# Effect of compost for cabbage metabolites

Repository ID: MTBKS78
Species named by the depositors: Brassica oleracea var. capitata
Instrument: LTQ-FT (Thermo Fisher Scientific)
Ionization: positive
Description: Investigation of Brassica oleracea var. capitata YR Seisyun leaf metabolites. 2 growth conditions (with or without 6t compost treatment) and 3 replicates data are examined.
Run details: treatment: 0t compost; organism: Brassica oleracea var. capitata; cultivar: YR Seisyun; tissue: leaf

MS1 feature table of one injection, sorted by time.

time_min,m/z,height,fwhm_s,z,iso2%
26.97,726.326,8.1e3,65,-,-
27.01,266.232,4.7e4,35,1,-
27.01,381.035,3.1e4,10,-,-
27.04,142.097,1.3e4,16,-,-
27.08,493.116,1.4e4,21,-,-
27.08,223.532,1.1e4,38,-,-
27.12,304.636,1.6e4,47,-,-
27.12,143.118,9.5e3,28,-,-
27.12,405.201,7.8e3,37,-,-
27.15,1132.737,1.3e4,31,-,-
27.15,540.927,9.6e3,60,-,-
27.21,381.035,2.9e4,31,-,-
27.21,810.452,1.2e4,86,-,-
27.21,640.286,8.6e3,16,-,-
27.24,224.185,2.2e4,20,-,-
27.27,249.206,1.8e4,10,-,-
27.27,117.589,1.4e4,14,-,-
27.27,1147.756,1.3e4,83,-,-
27.27,117.590,1.0e4,55,-,-
27.27,811.439,8.0e3,74,-,-
27.32,1121.728,1.1e4,22,-,-
27.32,391.284,8.6e3,22,-,-
27.35,309.997,1.6e4,55,-,-
27.38,249.206,1.8e4,28,-,-
27.38,308.000,1.5e4,31,-,-
27.41,541.280,2.3e4,17,-,-
27.41,579.270,8.4e3,10,-,-
27.44,737.227,2.0e4,10,-,-
27.44,1123.599,1.1e4,195,1,-
27.44,726.325,8.6e3,52,-,-
27.47,189.017,1.3e4,66,-,-
27.50,198.185,1.1e4,30,-,-
27.50,189.019,9.5e3,14,-,-
27.55,239.211,8.9e3,14,-,-
27.58,304.646,9.5e3,28,-,-
27.61,541.280,2.2e4,9,-,-
27.61,224.185,2.1e4,23,-,-
27.61,812.421,1.6e4,9,-,-
27.61,380.037,1.5e4,55,-,-
27.64,810.874,4.1e4,1528,-,-
27.67,382.029,1.8e4,9,-,-
27.70,540.604,1.0e4,14,-,-
27.73,378.039,5.0e4,63,-,-
27.73,1124.599,8.7e3,50,-,-
27.78,610.211,1.5e4,18,-,-
27.78,1133.740,1.1e4,51,-,-
27.81,1123.721,9.0e3,16,-,-
27.84,188.019,1.8e4,48,-,-
27.87,1104.704,1.2e4,24,-,-
27.90,249.206,1.8e4,21,-,-
27.93,610.273,1.9e4,87,-,-
27.93,469.347,1.2e4,36,-,-
27.96,308.000,1.8e4,33,-,-
28.01,811.376,2.2e4,787,-,-
28.10,811.878,1.1e4,22,-,-
28.16,811.919,4.0e4,125,-,-
28.16,198.185,1.1e4,12,-,-
28.19,551.853,1.8e4,46,-,-
28.19,195.087,1.3e4,22,-,-
28.24,309.997,1.5e4,33,-,-
28.24,545.944,9.2e3,21,-,-
28.27,470.356,2.9e4,94,-,-
28.27,608.267,1.0e4,24,-,-
28.30,188.016,2.1e4,50,-,-
28.30,188.019,1.9e4,26,-,-
28.30,223.532,1.1e4,44,-,-
28.33,381.035,2.8e4,18,-,-
28.33,199.029,1.7e4,63,-,-
28.33,380.039,1.4e4,24,-,-
28.33,241.074,1.0e4,44,-,-
28.36,1118.764,8.1e3,64,1,69
28.40,198.185,1.4e4,18,-,-
28.40,304.645,9.3e3,14,-,-
28.40,609.234,8.0e3,36,-,-
28.40,726.325,8.0e3,36,-,-
28.43,377.048,8.2e3,26,-,-
28.50,304.646,1.1e4,14,-,-
28.50,819.412,7.8e3,18,-,-
28.53,308.000,1.9e4,24,-,-
28.53,189.019,9.9e3,36,-,-
28.53,142.097,9.2e3,24,-,-
28.57,612.289,1.4e4,11,-,-
28.57,117.590,1.2e4,47,-,-
28.60,1123.718,8.0e3,31,-,-
28.60,1102.740,7.9e3,11,-,-
28.66,142.097,8.4e3,16,-,-
28.66,1126.686,8.4e3,14,-,-
28.66,810.955,8.2e3,35,-,-
28.71,1102.622,1.1e4,119,-,-
28.77,117.589,1.3e4,89,-,-
28.77,1133.740,1.0e4,33,-,-
28.80,224.185,2.0e4,67,-,-
28.80,811.902,1.7e4,14,-,-
28.80,1124.600,8.2e3,14,-,-
28.80,223.532,7.9e3,7,-,-
28.83,266.232,4.9e4,83,1,-
28.83,541.281,2.4e4,37,-,-
28.83,189.015,1.6e4,74,-,-
28.83,1495.762,1.6e4,141,-,-
28.83,241.074,1.2e4,5,-,-
28.86,381.035,3.2e4,20,-,-
28.86,249.206,2.0e4,17,-,-
28.86,142.097,1.3e4,14,-,-
28.86,308.000,1.3e4,21,-,-
28.86,1118.764,1.0e4,61,-,-
28.89,224.185,1.8e4,22,-,-
28.89,1121.731,1.4e4,100,-,-
28.89,469.339,9.8e3,201,-,-
28.93,223.535,9.5e3,41,-,-
28.93,189.019,9.4e3,28,-,-
28.96,143.118,1.0e4,28,-,-
28.99,249.206,1.8e4,40,-,-
29.06,812.417,1.3e4,36,-,-
29.06,541.615,9.8e3,14,-,-
29.09,382.029,2.6e4,62,-,-
29.12,188.016,2.0e4,31,-,-
29.12,304.646,1.0e4,41,-,-
29.12,188.021,9.0e3,33,-,-
29.12,559.363,8.7e3,64,-,-
29.17,304.641,2.1e4,475,-,-
29.17,199.029,1.4e4,58,-,-
29.17,195.087,9.9e3,36,-,-
29.17,142.097,9.1e3,18,-,-
29.20,189.017,1.4e4,47,-,-
29.20,304.645,1.0e4,21,-,-
29.23,198.185,1.7e4,32,-,-
29.23,267.236,8.6e3,14,-,-
29.35,241.074,1.5e4,17,-,-
29.35,309.997,1.3e4,26,-,-
29.35,834.909,1.1e4,25,-,-
29.35,324.206,9.8e3,21,-,-
29.35,1124.598,9.3e3,42,-,-
29.40,198.185,1.5e4,14,-,-
29.43,1141.657,9.2e3,22,-,-
29.46,188.016,1.9e4,61,-,-
29.46,405.208,9.2e3,33,-,-
29.49,381.035,3.7e4,43,-,-
29.49,382.029,2.9e4,23,-,-
29.49,380.022,2.1e4,383,-,-
29.49,308.000,1.9e4,14,-,-
29.55,188.021,8.7e3,28,-,-
29.58,540.603,1.2e4,28,-,-
29.63,308.000,1.6e4,24,-,-
29.63,249.206,1.6e4,21,-,-
29.63,199.029,1.5e4,12,-,-
29.63,309.997,1.1e4,21,-,-
29.66,382.029,2.2e4,30,-,-
29.66,608.266,9.8e3,16,-,-
29.69,611.263,8.7e3,58,-,-
29.72,241.074,1.4e4,37,-,-
29.72,223.534,1.2e4,14,-,-
29.72,405.209,1.1e4,47,-,-
29.72,378.017,8.3e3,33,-,-
29.75,236.185,1.4e4,18,-,-
29.75,142.097,9.6e3,28,-,-
29.79,224.185,2.3e4,24,-,-
29.79,810.453,9.5e3,106,-,-
29.79,304.645,9.5e3,54,-,-
29.82,811.878,9.3e3,92,-,-
29.86,811.903,1.6e4,21,-,-
29.89,726.346,1.3e4,14,-,-
29.89,1104.704,1.2e4,30,-,-
29.92,143.118,7.8e3,48,-,-
29.95,627.245,2.0e4,7,-,-
29.98,188.019,1.9e4,66,-,-
30.02,309.997,1.6e4,16,-,-
30.02,381.030,8.9e3,21,-,-
30.05,380.036,1.8e4,14,-,-
30.09,381.035,3.2e4,32,-,-
30.09,241.074,1.6e4,19,-,-
30.09,380.040,1.3e4,32,-,-
30.09,540.593,1.1e4,42,3,-
30.09,239.211,8.8e3,23,-,-
30.13,610.260,2.7e4,684,-,-
30.13,812.418,1.3e4,69,-,-
30.16,1495.757,1.5e4,42,-,-
30.16,811.439,8.0e3,24,-,-
30.19,629.260,2.4e4,11,-,-
30.19,309.997,1.2e4,12,-,-
30.19,540.603,1.2e4,28,-,-
30.22,249.206,1.7e4,19,-,-
30.22,224.185,1.7e4,39,-,-
30.25,381.035,3.8e4,8,-,-
30.33,198.185,1.2e4,39,-,-
30.33,117.589,1.2e4,21,-,-
30.33,1133.740,1.1e4,63,-,-
30.36,405.447,1.0e4,16,-,-
30.36,469.347,8.6e3,23,-,-
30.39,610.273,2.1e4,158,-,-
30.39,1119.649,1.8e4,29,-,-
30.39,1101.736,1.4e4,32,-,-
30.42,188.016,2.2e4,26,-,-
30.42,143.118,7.9e3,30,-,-
30.45,188.019,2.1e4,33,-,-
30.48,382.029,2.4e4,32,-,-
30.48,309.997,1.6e4,36,-,-
30.48,189.015,1.4e4,56,-,-
30.48,142.097,1.2e4,16,-,-
30.48,726.345,9.7e3,34,-,-
30.51,241.074,1.4e4,16,-,-
30.55,470.356,2.7e4,77,-,-
30.55,249.206,1.9e4,12,-,-
30.55,189.019,8.9e3,42,-,-
30.55,405.201,8.3e3,55,-,-
30.58,540.593,1.3e4,51,-,-
30.61,811.904,1.3e4,45,-,-
30.61,199.029,1.1e4,71,-,-
30.61,609.234,9.3e3,106,-,-
30.64,188.016,2.3e4,52,-,-
30.64,726.391,1.5e4,12,-,-
30.67,376.020,8.2e3,53,-,-
30.70,308.000,1.9e4,34,-,-
30.70,198.185,1.4e4,26,-,-
30.74,236.182,2.9e4,32,-,-
30.78,378.039,4.8e4,54,-,-
30.78,381.035,3.2e4,41,-,-
30.78,249.206,1.6e4,17,-,-
30.78,1123.598,1.5e4,72,-,-
30.78,1146.753,1.1e4,30,-,-
30.78,843.454,1.1e4,20,-,-
30.78,223.531,1.1e4,24,-,-
30.78,559.363,1.1e4,183,-,-
30.78,304.646,1.0e4,67,-,-
30.81,382.029,2.3e4,20,-,-
30.81,188.019,1.8e4,49,-,-
30.81,641.270,1.5e4,63,-,-
30.81,1495.760,1.5e4,30,-,-
30.81,239.212,8.6e3,26,-,-
30.84,1133.740,1.1e4,26,-,-
30.84,469.347,8.6e3,28,-,-
30.92,818.396,8.4e3,20,-,-
30.98,189.018,1.3e4,25,-,-
30.98,304.646,8.5e3,31,-,-
31.01,117.590,1.4e4,34,-,-
31.01,811.440,1.2e4,27,-,-
31.01,198.185,9.1e3,22,-,-
31.04,117.589,1.2e4,34,-,-
31.04,241.074,1.2e4,38,-,-
31.04,1126.686,1.2e4,32,-,-
31.12,249.206,1.8e4,14,-,-
31.15,308.000,2.0e4,16,-,-
31.15,224.185,1.7e4,17,-,-
31.15,541.616,1.1e4,26,-,-
31.15,223.534,1.0e4,39,-,-
31.18,382.029,2.7e4,17,-,-
31.18,223.530,1.1e4,30,-,-
31.18,561.841,1.1e4,21,-,-
31.21,380.037,1.6e4,34,-,-
31.21,189.015,1.5e4,53,-,-
31.21,309.997,1.4e4,45,-,-
31.21,377.046,1.2e4,23,-,-
31.21,1123.719,1.1e4,20,-,-
31.21,540.938,1.1e4,26,-,-
31.21,315.093,9.6e3,48,-,-
31.21,142.097,9.0e3,12,-,-
31.24,1118.764,1.2e4,25,-,-
31.27,379.043,1.1e4,35,-,-
31.27,1101.736,1.0e4,11,-,-
31.30,811.904,1.4e4,9,-,-
31.30,612.289,1.3e4,21,-,-
31.30,405.447,1.1e4,45,-,-
31.33,249.206,1.6e4,11,-,-
31.33,540.604,1.5e4,24,-,-
31.33,198.185,1.0e4,17,-,-
31.33,117.590,9.8e3,36,-,-
31.36,1104.704,1.0e4,26,-,-
31.39,266.232,5.0e4,123,-,-
31.39,810.954,9.7e3,144,-,-
31.39,814.984,9.6e3,13,-,-
31.42,541.281,2.5e4,70,-,-
31.42,142.097,1.3e4,18,-,-
31.42,1141.659,7.9e3,9,-,-
31.45,249.206,1.9e4,13,-,-
31.52,382.029,2.3e4,18,-,-
31.52,811.401,1.5e4,11,-,-
31.55,470.357,3.2e4,107,-,-
31.55,425.266,1.2e4,54,-,-
31.55,611.262,8.5e3,31,-,-
31.58,224.185,1.3e4,27,-,-
31.61,1495.763,1.5e4,112,-,-
31.61,1146.753,1.3e4,42,-,-
31.61,811.901,9.4e3,13,-,-
31.61,1133.741,9.4e3,18,-,-
31.61,559.341,8.1e3,13,-,-
31.64,188.017,2.0e4,31,-,-
31.64,811.877,1.2e4,46,-,-
31.64,608.268,9.1e3,11,-,-
31.73,249.206,1.6e4,15,-,-
31.73,1034.510,1.6e4,20,-,-
31.76,188.019,1.8e4,29,-,-
31.76,309.997,1.5e4,16,-,-
31.76,198.185,1.0e4,7,-,-
31.79,724.490,1.1e4,46,-,-
31.79,405.448,1.0e4,37,-,-
31.79,189.019,9.1e3,38,-,-
31.82,381.035,3.3e4,15,-,-
31.85,188.016,1.8e4,51,-,-
31.88,308.000,1.8e4,42,-,-
31.91,315.093,1.3e4,44,-,-
31.91,189.017,1.1e4,44,-,-
31.91,188.021,1.0e4,33,-,-
31.91,540.622,8.8e3,24,-,-
31.91,304.646,8.3e3,38,-,-
31.94,541.280,2.9e4,37,-,-
31.94,469.347,1.3e4,18,-,-
31.94,1120.654,8.4e3,22,-,-
31.97,241.074,1.3e4,49,-,-
31.97,1104.708,1.2e4,17,-,-
32.00,381.035,3.3e4,24,-,-
32.00,382.029,2.4e4,16,-,-
32.03,223.536,1.2e4,13,-,-
32.03,612.289,9.5e3,16,-,-
32.06,266.232,4.8e4,37,-,-
32.06,224.185,1.9e4,29,-,-
32.06,249.206,1.9e4,17,-,-
32.06,189.017,1.2e4,29,-,-
32.09,142.097,9.7e3,27,-,-
32.12,309.997,1.5e4,16,-,-
32.15,380.037,1.4e4,14,-,-
32.18,495.114,1.9e4,24,-,-
32.18,1004.498,1.9e4,9,-,-
32.18,308.000,1.4e4,15,-,-
32.18,1123.720,8.5e3,51,-,-
32.24,189.019,1.0e4,18,-,-
32.24,540.959,7.8e3,24,-,-
32.31,379.029,1.4e4,337,-,-
32.31,810.453,9.9e3,11,2,-
32.34,189.018,1.3e4,17,-,-
32.37,382.029,2.7e4,26,-,-
32.37,308.000,1.4e4,15,-,-
32.37,1126.687,1.0e4,37,-,-
32.37,609.235,9.1e3,15,-,-
32.40,541.280,2.4e4,11,-,-
32.40,117.590,1.1e4,53,-,-
32.43,381.035,3.5e4,11,-,-
32.43,1141.656,1.6e4,28,-,-
32.46,610.273,2.1e4,42,-,-
32.46,378.017,8.7e3,55,-,-
32.49,249.206,1.5e4,15,-,-
32.49,117.590,9.9e3,94,-,-
32.52,309.997,1.3e4,22,-,-
32.52,640.287,9.0e3,20,-,-
32.55,380.037,1.6e4,7,-,-
32.58,811.904,1.4e4,26,-,-
32.58,469.339,1.2e4,154,-,-
32.58,811.877,8.0e3,33,-,-
32.61,308.000,1.6e4,7,-,-
32.61,540.939,1.1e4,22,-,-
32.64,142.097,9.2e3,30,-,-
32.67,266.232,4.0e4,19,-,-
32.67,304.634,1.8e4,144,-,-
32.67,405.209,1.0e4,33,-,-
32.70,198.184,8.9e3,15,-,-
32.73,610.211,1.3e4,110,-,-
32.76,381.035,2.7e4,11,-,-
32.76,188.020,1.5e4,13,-,-
32.76,812.419,1.2e4,33,-,-
32.80,541.280,2.7e4,22,-,-
32.80,377.046,8.4e3,33,-,-
32.83,188.016,2.2e4,37,-,-
32.83,189.017,1.2e4,57,-,-
32.86,224.185,1.5e4,20,-,-
32.86,117.590,1.2e4,22,-,-
32.86,726.345,8.5e3,57,-,-
32.89,541.281,2.4e4,31,-,-
32.89,382.029,2.3e4,17,-,-
32.89,188.019,2.0e4,41,-,-
32.89,249.206,1.9e4,24,-,-
32.89,1104.705,1.2e4,67,-,-
32.89,1101.735,1.2e4,24,-,-
32.92,376.042,4.6e4,31,-,-
32.92,380.039,1.5e4,9,-,-
32.98,266.232,4.0e4,13,-,-
32.98,493.117,1.6e4,39,-,-
32.98,224.185,1.4e4,39,-,-
32.98,811.877,8.5e3,44,-,-
33.01,843.453,1.3e4,24,-,-
33.01,379.044,1.0e4,28,-,-
33.04,309.997,1.4e4,7,-,-
33.04,189.018,1.4e4,76,-,-
33.07,495.114,2.3e4,54,-,-
33.07,382.029,2.2e4,20,-,-
33.07,1119.647,1.6e4,48,-,-
33.07,315.093,1.4e4,65,-,-
33.07,1126.687,1.1e4,15,-,-
33.07,726.377,8.8e3,19,-,-
33.14,316.284,4.3e4,8,-,-
33.14,381.035,3.4e4,20,-,-
33.14,142.097,1.3e4,13,-,-
33.14,405.208,1.1e4,9,-,-
33.17,612.208,1.9e4,28,-,-
33.17,249.206,1.8e4,19,-,-
33.20,378.039,5.0e4,33,-,-
33.20,470.357,3.5e4,56,-,-
33.23,266.232,4.5e4,33,-,-
33.23,1118.646,2.2e4,134,-,-
33.23,811.906,1.9e4,13,-,-
33.23,1132.737,1.7e4,59,-,-
33.23,540.621,8.3e3,28,-,-
33.23,189.019,8.0e3,44,-,-
